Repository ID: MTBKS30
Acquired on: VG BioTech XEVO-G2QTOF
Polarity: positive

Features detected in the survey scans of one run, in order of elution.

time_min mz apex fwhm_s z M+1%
6.09 441.300 5.5e2 4 - -
6.10 1005.534 1.0e3 1 - -
6.10 543.279 5.3e2 1 - -
6.11 299.159 7.8e2 1 - -
6.12 203.179 1.0e3 7 1 19
6.12 453.264 6.8e2 2 - -
6.12 158.961 6.3e2 9 - -
6.12 453.260 6.2e2 3 - -
6.12 265.157 5.5e2 1 - -
6.14 201.163 1.1e3 5 - -
6.14 470.260 5.2e2 1 - -
6.14 327.195 6.1e2 2 - -
6.14 504.299 6.2e2 2 1 39
6.14 267.173 7.0e2 3 - -
6.15 487.257 6.9e2 1 - -
6.15 532.321 5.3e2 3 - -
6.15 265.161 5.2e2 1 - -
6.15 452.250 1.1e3 3 - -
6.15 447.217 6.3e2 2 - -
6.15 284.174 5.8e2 2 - -
6.15 299.163 5.7e2 2 - -
6.16 309.184 1.1e3 2 - -
6.16 447.214 6.8e2 1 - -
6.16 433.235 6.5e2 5 - -
6.16 551.231 6.0e2 1 - -
6.17 569.238 1.1e3 1 - -
6.17 470.264 7.1e2 1 - -
6.17 487.266 9.6e2 3 1 28
6.17 467.240 1.4e3 8 - -
6.17 267.171 6.2e2 1 - -
6.18 425.296 7.0e2 1 - -
6.18 423.286 6.2e2 1 - -
6.18 550.216 1.8e3 3 - -
6.19 569.233 1.3e3 3 1 31
6.19 441.299 7.2e2 5 - -
6.19 505.225 6.7e2 2 - -
6.19 548.315 5.6e2 1 - -
6.19 407.288 6.9e2 2 - -
6.19 449.224 6.2e2 1 - -
6.19 397.130 1.5e3 3 - -
6.19 359.169 6.7e2 2 - -
6.20 443.316 1.2e3 3 - -
6.20 425.293 5.6e2 1 - -
6.20 226.179 1.5e3 2 1 16
6.20 425.303 1.0e3 3 - -
6.20 423.282 5.4e2 1 - -
6.21 301.215 9.5e2 2 - -
6.21 487.264 6.5e2 5 - -
6.21 423.291 6.1e2 2 - -
6.22 301.179 7.6e2 3 - -
6.22 548.321 7.4e2 2 - -
6.22 437.265 5.6e2 4 - -
6.23 265.158 6.9e2 4 - -
6.23 301.219 6.4e2 1 - -
6.23 1006.526 6.3e2 3 1 57
6.23 615.314 1.0e3 3 1 30
6.23 203.180 5.1e2 1 - -
6.23 431.223 5.9e2 3 - -
6.24 283.165 1.3e3 2 1 23
6.24 1005.519 1.1e3 3 - -
6.24 367.155 6.1e2 2 - -
6.24 449.226 1.6e3 2 - -
6.24 267.173 9.7e2 3 - -
6.24 548.316 7.4e2 2 - -
6.26 551.230 1.8e3 3 1 22
6.26 125.096 7.4e2 3 - -
6.27 471.274 1.3e3 3 1 28
6.27 504.282 5.5e2 3 - -
6.27 469.237 5.7e2 2 1 34
6.27 261.221 1.3e3 3 - -
6.27 123.080 6.4e2 4 - -
6.28 203.179 9.4e2 3 - -
6.28 435.257 6.9e2 1 - -
6.29 287.235 7.1e2 2 1 17
6.29 469.255 7.3e2 4 - -
6.29 467.240 6.6e2 2 - -
6.29 241.216 5.5e2 3 - -
6.30 471.264 9.0e2 1 - -
6.30 269.226 7.8e2 1 - -
6.30 707.361 1.4e3 3 1 41
6.30 158.961 6.9e2 5 - -
6.30 485.258 5.4e2 1 1 24
6.31 158.002 6.1e2 2 - -
6.32 600.295 1.0e3 2 - -
6.32 707.375 8.0e2 2 - -
6.32 423.286 5.6e2 3 - -
6.32 267.177 8.9e2 1 1 23
6.32 600.289 5.8e2 1 - -
6.33 203.181 5.6e2 1 - -
6.34 203.179 8.2e2 3 - -
6.34 534.341 9.7e2 1 - -
6.35 286.186 8.1e2 1 - -
6.35 506.312 1.0e3 2 - -
6.35 472.278 8.7e2 3 1 22
6.35 534.349 9.7e2 1 1 43
6.35 454.266 1.0e3 3 - -
6.35 527.240 9.4e2 3 1 30
6.36 1016.524 6.2e2 2 1 39
6.36 435.253 1.2e3 2 1 37
6.36 286.188 1.2e3 3 - -
6.36 1015.516 9.9e2 2 - -
6.36 268.178 7.0e2 4 - -
6.37 534.341 1.0e3 2 - -
6.37 425.303 8.2e2 3 1 38
6.37 506.306 8.4e2 2 - -
6.38 506.313 1.0e3 1 - -
6.38 435.247 7.3e2 1 - -
6.38 525.224 6.5e2 1 - -
6.38 434.244 5.4e2 1 - -
6.38 487.266 6.8e2 3 - -
6.38 543.237 6.5e2 2 - -
6.38 532.331 9.8e2 2 - -
6.38 648.336 9.1e2 1 - -
6.38 393.176 6.4e2 1 - -
6.39 976.549 7.4e2 2 - -
6.39 1013.506 5.2e2 1 1 60
6.39 470.265 7.6e2 2 - -
6.39 470.261 1.2e3 3 - -
6.39 323.200 5.7e2 2 - -
6.39 992.563 5.2e2 2 - -
6.40 975.545 1.1e3 2 - -
6.40 434.237 1.0e3 2 - -
6.40 434.242 1.1e3 2 - -
6.40 415.227 1.2e3 2 1 30
6.40 327.190 5.8e2 1 - -
6.40 249.163 5.7e2 1 - -
6.40 525.225 1.2e3 3 - -
6.40 265.158 9.5e2 3 1 21
6.40 269.191 5.7e2 2 - -
6.41 505.296 8.4e2 3 1 34
6.41 415.224 1.2e3 2 - -
6.41 974.538 8.6e2 1 - -
6.41 532.326 1.1e3 3 - -
6.41 991.567 5.3e2 1 - -
6.42 973.521 9.1e2 2 - -
6.42 1011.482 5.7e2 3 1 73
6.43 112.018 6.5e2 4 - -
6.44 267.176 1.1e3 1 - -
6.44 453.262 1.4e3 1 - -
6.44 265.155 7.0e2 2 - -
6.44 625.265 5.6e2 1 - -
6.44 515.209 5.5e2 1 - -
6.45 452.262 6.5e2 1 - -
6.45 453.261 1.6e3 2 1 33
6.45 405.279 5.6e2 1 - -
6.45 423.287 8.4e2 3 1 24
6.45 625.252 6.2e2 2 - -
6.45 532.320 5.6e2 1 - -
6.45 525.225 5.1e2 1 1 25
6.46 433.239 7.0e2 2 - -
6.46 423.293 7.3e2 2 - -
6.46 441.298 8.8e2 4 1 41
6.47 457.288 5.9e2 1 - -
6.49 471.272 1.1e3 0 - -
6.49 457.293 8.7e2 3 - -
6.49 440.288 1.2e3 3 - -
6.49 691.369 7.9e2 3 - -
6.50 534.345 7.4e2 1 - -
6.50 455.279 6.1e2 1 - -
6.51 268.182 5.7e2 1 - -
6.51 143.069 9.5e2 3 - -
6.51 426.307 6.4e2 3 - -
6.51 437.257 8.1e2 2 - -
6.51 691.360 6.2e2 1 - -
6.51 527.240 1.1e3 3 1 36
6.51 487.265 7.5e2 1 1 19
6.51 418.244 6.6e2 1 - -
6.51 534.339 8.7e2 1 1 44
6.52 994.588 9.2e2 2 - -
6.52 942.542 1.7e3 2 1 25
6.52 284.613 6.8e2 3 - -
6.52 451.249 5.3e2 1 - -
6.52 417.242 1.6e3 3 - -
6.52 1016.531 8.0e2 1 - -
6.53 265.158 1.9e3 4 - -
6.53 268.176 1.2e3 3 - -
6.53 999.553 5.8e2 2 - -
6.53 1015.521 1.3e3 2 1 61
6.53 171.100 6.7e2 3 - -
6.53 959.562 5.8e2 1 - -
6.54 923.530 1.1e3 3 - -
6.54 959.548 9.6e2 3 - -
6.54 487.272 7.9e2 1 - -
6.54 418.245 6.3e2 1 - -
6.54 455.266 6.0e2 1 - -
6.54 977.561 5.8e2 1 - -
6.54 942.555 8.6e2 1 - -
6.54 312.203 6.1e2 3 - -
6.54 455.273 7.2e2 4 - -
6.54 561.257 5.4e2 2 - -
6.55 527.230 5.1e2 0 - -
6.55 393.174 7.4e2 1 - -
6.55 534.342 7.3e2 2 - -
6.55 924.533 5.8e2 2 - -
6.55 417.238 7.9e2 1 - -
6.56 516.327 8.4e2 3 - -
6.57 489.295 6.5e2 1 - -
6.57 488.300 1.4e3 2 - -
6.57 509.232 9.2e2 3 1 37
6.57 393.172 6.9e2 1 - -
6.57 311.203 6.9e2 1 - -
6.57 451.252 5.6e2 1 - -
6.58 112.018 7.1e2 9 - -
6.58 436.261 5.4e2 1 - -
6.58 293.193 7.6e2 1 - -
6.58 449.230 7.5e2 2 1 36
6.58 265.159 5.5e2 3 - -
6.60 203.179 5.5e2 1 - -
6.60 377.177 5.1e2 2 - -
6.61 433.236 1.0e3 5 - -
6.61 158.002 6.3e2 3 - -
6.61 439.285 1.1e3 3 1 34
6.62 449.234 5.1e2 1 - -
6.62 470.258 7.2e2 1 - -
6.62 454.272 5.8e2 0 - -
6.62 377.181 5.3e2 1 - -
6.63 452.252 1.4e3 3 - -
6.63 293.189 7.4e2 3 - -
6.63 377.175 5.6e2 1 - -
6.64 241.196 5.2e2 2 - -
6.64 285.183 6.2e2 1 - -
6.64 470.264 6.8e2 2 - -
6.65 259.205 1.4e3 3 1 19
6.65 454.272 5.3e2 1 - -
6.66 435.253 1.5e3 4 1 33
6.66 488.300 8.6e2 3 1 43
6.66 486.283 7.8e2 2 - -
6.66 514.318 5.6e2 1 - -
6.67 454.269 6.0e2 2 - -
6.67 218.196 5.9e2 1 - -
6.67 158.002 5.2e2 3 - -
6.68 609.263 8.2e2 2 - -
6.68 269.225 6.1e2 3 - -
6.68 283.160 6.5e2 1 - -
6.68 218.199 7.3e2 3 - -
6.69 787.328 9.4e2 1 - -
6.69 287.242 6.6e2 1 - -
6.69 285.185 7.5e2 3 - -
6.69 505.302 5.4e2 1 - -
6.69 235.206 5.5e2 2 - -
6.70 441.312 8.1e2 1 - -
6.70 751.359 6.6e2 1 - -
6.70 767.383 7.8e2 1 - -
6.70 442.301 6.1e2 1 - -
6.70 470.256 5.4e2 1 - -
6.70 776.341 5.2e2 1 - -
6.71 777.830 6.7e2 1 - -
6.71 751.389 1.7e3 1 - -
6.71 788.331 8.3e2 1 - -
6.71 671.344 7.7e2 2 - -
6.71 488.269 1.1e3 1 - -
6.71 273.221 1.3e3 2 - -
6.71 1235.632 5.1e2 1 1 48
6.72 777.334 8.8e2 2 - -
6.72 483.307 5.2e2 1 - -
6.72 532.327 1.4e3 3 1 37
6.72 794.432 8.0e2 3 1 77
6.72 406.278 1.4e3 1 - -
6.72 283.166 1.0e3 1 - -
6.72 777.835 5.7e2 2 1 72
6.72 290.087 5.3e2 2 - -
6.73 671.337 8.3e2 2 1 56
6.73 768.407 6.0e2 2 - -
6.73 505.302 6.0e2 1 1 29
6.73 1498.751 9.8e2 1 - -
6.73 442.303 5.5e2 1 1 32
6.74 778.341 6.3e2 1 1 25
6.74 767.398 1.4e3 1 1 35
6.75 470.265 5.9e2 1 - -
6.76 452.252 6.0e2 3 - -
6.78 413.211 9.1e2 3 - -
6.78 453.256 8.4e2 2 - -
6.78 969.502 1.3e3 3 1 68
6.78 1006.536 1.1e3 2 - -
6.78 468.242 1.5e3 1 - -
6.78 203.179 1.2e3 3 - -
6.78 1027.469 8.5e2 2 - -
6.78 468.260 6.7e2 2 - -
6.79 231.050 1.1e3 3 - -
6.79 151.146 7.4e2 3 - -
6.79 509.236 7.3e2 3 - -
6.79 541.218 7.3e2 4 1 30
6.79 432.220 9.3e2 3 - -
6.79 1027.454 8.7e2 2 - -
6.79 151.149 8.7e2 2 - -
6.79 127.039 8.5e2 3 - -
6.79 971.516 5.6e2 2 - -
6.79 249.061 6.8e2 4 - -
6.79 532.316 6.8e2 3 - -
6.79 502.283 6.1e2 2 - -
6.79 263.143 5.6e2 2 - -
6.79 526.211 7.3e2 1 - -
6.79 1007.540 6.4e2 1 - -
6.79 1006.514 5.4e2 1 1 40
6.80 290.088 8.1e2 1 - -
6.80 452.246 8.1e2 1 - -
6.80 284.171 5.8e2 3 - -
6.80 532.307 5.6e2 1 - -
6.80 1101.585 6.7e2 2 - -
6.80 420.259 6.5e2 2 - -
6.80 290.083 6.1e2 2 - -
6.80 255.209 5.8e2 2 - -
6.81 634.357 6.6e2 1 1 29
6.81 452.252 5.9e2 1 - -
6.81 441.300 1.1e3 3 - -
6.81 502.280 7.2e2 1 - -
6.81 432.227 6.8e2 1 - -
6.82 451.232 9.4e2 1 - -
6.82 689.364 7.0e2 1 - -
6.82 420.265 6.9e2 1 - -
6.82 439.275 5.1e2 2 - -
6.83 268.175 9.0e2 1 - -
6.83 441.307 8.3e2 1 1 33
6.83 452.257 6.8e2 1 - -
6.83 311.197 5.9e2 2 - -
6.83 485.261 1.2e3 1 - -
6.83 454.266 1.5e3 3 - -
6.83 417.246 5.5e2 1 - -
6.83 978.597 7.2e2 1 - -
6.83 441.296 7.1e2 0 - -
6.84 490.315 9.3e2 2 - -
6.84 293.191 6.7e2 3 - -
6.84 599.314 6.5e2 1 - -
6.84 417.242 6.3e2 3 1 31
6.84 435.251 1.9e3 4 - -
6.84 455.278 1.8e3 2 1 32
6.84 268.179 1.2e3 2 - -
6.84 527.245 5.4e2 1 - -
6.84 295.207 6.5e2 2 - -
6.84 111.020 1.5e3 35 - -
6.84 311.201 9.6e2 2 - -
6.84 689.358 5.1e2 1 - -
6.84 994.569 5.1e2 0 - -
6.84 419.256 1.2e3 1 - -
6.85 158.003 5.7e2 1 - -
6.85 992.583 5.5e2 1 1 84
6.85 1012.509 6.7e2 1 - -
6.86 959.552 9.7e2 2 1 33
6.86 505.297 1.0e3 1 - -
6.86 941.553 7.8e2 2 - -
6.86 691.364 7.4e2 2 1 38
6.86 941.530 7.2e2 2 1 47
6.86 992.555 6.1e2 1 - -
6.86 454.259 6.3e2 1 - -
6.86 304.116 6.2e2 2 2 62
6.86 940.522 5.9e2 1 - -
6.86 526.229 9.1e2 1 - -
6.86 514.230 5.4e2 2 2 74
6.87 1018.566 6.0e2 1 - -
6.87 283.606 1.8e3 1 2 42
6.87 284.605 9.8e2 2 - -
6.87 749.370 5.5e2 2 - -
6.87 516.229 8.3e2 2 - -
6.87 990.558 8.2e2 1 - -
6.87 1014.495 6.4e2 1 - -
6.87 303.191 5.3e2 1 - -
6.87 527.226 5.3e2 1 - -
6.87 506.744 5.3e2 2 - -
6.87 239.144 5.2e2 1 - -
6.87 974.457 1.5e3 1 - -
6.87 526.235 7.6e2 1 - -
6.87 990.543 7.4e2 2 - -
6.88 1019.576 8.7e2 1 - -
6.88 741.392 6.0e2 1 - -
6.88 239.142 5.1e2 1 - -
6.88 958.544 7.6e2 1 - -
6.88 993.503 6.8e2 1 - -
6.88 530.312 8.8e2 5 - -
6.88 741.877 6.5e2 1 2 71
6.88 749.873 5.1e2 1 2 69
6.88 281.154 1.1e3 5 1 29
6.88 283.608 9.5e2 1 - -
6.88 760.355 8.8e2 1 2 52
6.88 124.084 8.7e2 4 - -
6.88 1246.109 7.9e2 2 - -
6.88 285.172 9.1e2 1 - -
6.88 760.373 8.5e2 1 - -
6.88 991.558 7.0e2 1 1 50
6.88 741.889 6.5e2 3 - -
6.88 1462.840 6.5e2 1 - -
6.88 171.091 6.5e2 1 - -
6.88 1497.756 5.7e2 1 1 78
6.89 986.016 1.5e3 4 2 66
6.89 995.500 1.1e3 1 - -
6.89 985.006 9.7e2 2 2 82
6.89 263.143 9.0e2 2 - -
6.89 749.380 8.2e2 2 - -
6.89 267.169 7.7e2 1 - -
6.89 571.335 5.7e2 1 - -
6.89 247.148 1.6e3 4 - -
6.89 285.181 8.3e2 1 - -
6.89 995.015 6.8e2 1 - -
6.89 1462.811 1.7e3 1 - -
6.89 940.520 1.2e3 3 1 29
6.89 902.495 1.0e3 1 1 37
6.89 921.513 5.8e2 2 - -
6.90 992.492 8.7e2 2 - -
6.90 902.474 7.5e2 1 - -
6.90 109.065 5.6e2 3 - -
6.90 999.996 5.6e2 1 - -
